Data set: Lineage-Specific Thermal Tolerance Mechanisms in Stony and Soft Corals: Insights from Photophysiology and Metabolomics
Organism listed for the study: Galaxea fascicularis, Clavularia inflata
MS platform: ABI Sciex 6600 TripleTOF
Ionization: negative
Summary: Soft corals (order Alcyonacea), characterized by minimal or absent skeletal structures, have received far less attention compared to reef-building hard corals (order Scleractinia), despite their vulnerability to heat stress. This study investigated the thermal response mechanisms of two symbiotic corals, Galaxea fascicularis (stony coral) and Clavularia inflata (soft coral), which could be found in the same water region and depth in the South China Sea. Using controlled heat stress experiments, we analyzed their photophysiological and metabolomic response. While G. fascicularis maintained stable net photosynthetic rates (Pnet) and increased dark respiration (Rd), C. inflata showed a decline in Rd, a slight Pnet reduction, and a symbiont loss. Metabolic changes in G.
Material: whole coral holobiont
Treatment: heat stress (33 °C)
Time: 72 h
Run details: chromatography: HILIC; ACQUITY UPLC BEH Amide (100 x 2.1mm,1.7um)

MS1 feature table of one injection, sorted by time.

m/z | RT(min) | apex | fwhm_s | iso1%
441.142 | 5.32 | 5.6e5 | 3 | -
226.057 | 5.33 | 8.1e6 | 11 | 14
122.976 | 5.33 | 1.7e6 | 3 | -
166.048 | 5.33 | 7.6e5 | 5 | -
229.108 | 5.33 | 7.1e5 | 3 | -
164.035 | 5.33 | 7.1e5 | 42 | -
265.094 | 5.33 | 5.7e5 | 3 | -
398.167 | 5.35 | 8.0e6 | 3 | 16
311.110 | 5.35 | 7.2e6 | 5 | 19
289.070 | 5.35 | 6.4e6 | 4 | 9
93.009 | 5.35 | 6.2e6 | 21 | -
295.119 | 5.35 | 6.0e6 | 4 | 15
243.992 | 5.35 | 4.5e6 | 7 | 8
116.929 | 5.35 | 4.3e6 | 3 | -
129.019 | 5.35 | 4.0e6 | 9 | 7
242.035 | 5.35 | 3.7e6 | 8 | 10
87.009 | 5.35 | 3.6e6 | 5 | -
116.025 | 5.35 | 3.5e6 | 46 | -
251.129 | 5.35 | 3.2e6 | 4 | 16
515.179 | 5.35 | 1.8e6 | 3 | -
302.056 | 5.35 | 1.6e6 | 8 | -
393.100 | 5.35 | 1.5e6 | 7 | 32
409.077 | 5.35 | 1.3e6 | 6 | 27
226.070 | 5.35 | 1.3e6 | 11 | -
316.089 | 5.35 | 1.3e6 | 4 | -
311.123 | 5.35 | 1.3e6 | 5 | -
99.009 | 5.35 | 1.2e6 | 7 | -
72.993 | 5.35 | 1.1e6 | 52 | -
71.014 | 5.35 | 1.0e6 | 11 | -
296.099 | 5.35 | 9.5e5 | 4 | -
103.004 | 5.35 | 9.4e5 | 9 | -
500.133 | 5.35 | 8.7e5 | 7 | 50
387.109 | 5.35 | 8.1e5 | 5 | -
475.103 | 5.35 | 8.0e5 | 10 | -
145.064 | 5.35 | 6.8e5 | 5 | -
209.042 | 5.35 | 6.5e5 | 11 | -
469.113 | 5.35 | 6.3e5 | 6 | -
478.153 | 5.35 | 5.8e5 | 5 | -
516.111 | 5.35 | 5.6e5 | 4 | -
126.056 | 5.35 | 5.0e5 | 7 | -
